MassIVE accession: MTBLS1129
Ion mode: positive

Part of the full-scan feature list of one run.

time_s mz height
547 768.585 3.4e3
548 808.575 3.2e3
551 229.142 5.2e3
551 761.580 3.7e3
551 810.596 3.1e3
553 236.070 3.3e3
554 732.549 5.0e3
556 359.238 3.5e3
560 576.414 4.7e3
560 229.142 6.2e3
560 220.023 4.7e3
561 229.139 6.2e3
562 147.931 1.7e4
562 532.383 5.2e3
562 236.073 3.6e3
564 761.586 3.3e3
564 248.059 3.1e3
566 136.024 4.3e3
566 279.092 7.3e3
566 236.070 3.8e3
567 429.373 1.5e4
567 359.242 3.8e3
567 102.091 3.7e3
570 332.335 1.7e4
570 141.001 1.1e4
570 310.311 8.3e3
570 167.993 7.7e3
571 149.931 1.6e4
571 123.091 1.3e4
571 810.595 7.5e3
571 625.390 3.6e3
571 261.130 8.0e3
571 149.084 4.0e3
572 220.023 4.9e3
573 532.385 6.4e3
573 165.113 3.5e3
573 279.092 8.1e3
573 361.237 3.1e3
573 553.388 1.3e4
573 531.407 6.6e3
573 444.330 3.1e3
578 832.578 4.9e3
578 429.369 3.3e3
578 279.092 7.8e3
580 248.055 3.7e3
580 488.356 4.2e3
581 248.059 3.6e3
583 279.092 7.8e3
583 229.142 7.6e3
583 220.026 4.8e3
587 248.059 3.2e3
587 229.139 7.8e3
588 158.027 4.1e3
590 229.142 7.5e3
591 248.059 3.3e3
593 185.117 4.9e3
594 248.055 3.1e3
594 220.023 5.1e3
596 357.140 3.2e3
597 488.357 4.4e3
598 761.584 4.3e3
598 780.553 3.9e3
598 236.070 4.6e3
600 312.328 1.2e4
600 280.097 8.9e3
600 141.001 8.8e3
600 310.312 8.8e3
600 212.072 7.4e3
600 167.993 7.4e3
600 100.112 4.9e3
600 122.095 3.3e3
601 229.139 8.7e3
601 236.073 5.6e3
601 220.026 5.2e3
601 163.097 3.3e3
601 810.597 6.1e3
601 832.576 4.7e3
601 488.358 4.4e3
601 248.055 3.5e3
602 229.142 8.5e3
602 261.130 8.7e3
602 279.096 6.3e3
602 620.434 3.7e3
604 149.082 4.8e3
604 780.545 3.6e3
607 236.073 5.0e3
607 137.107 4.4e3
607 786.595 5.1e3
608 625.393 3.4e3
612 429.371 1.5e4
613 430.377 8.4e3
614 236.073 5.2e3
614 229.142 8.0e3
614 236.070 4.9e3
614 124.202 3.6e3
615 810.589 4.6e3
615 359.238 4.6e3
616 165.112 3.2e3
621 236.070 5.2e3
621 185.114 6.8e3
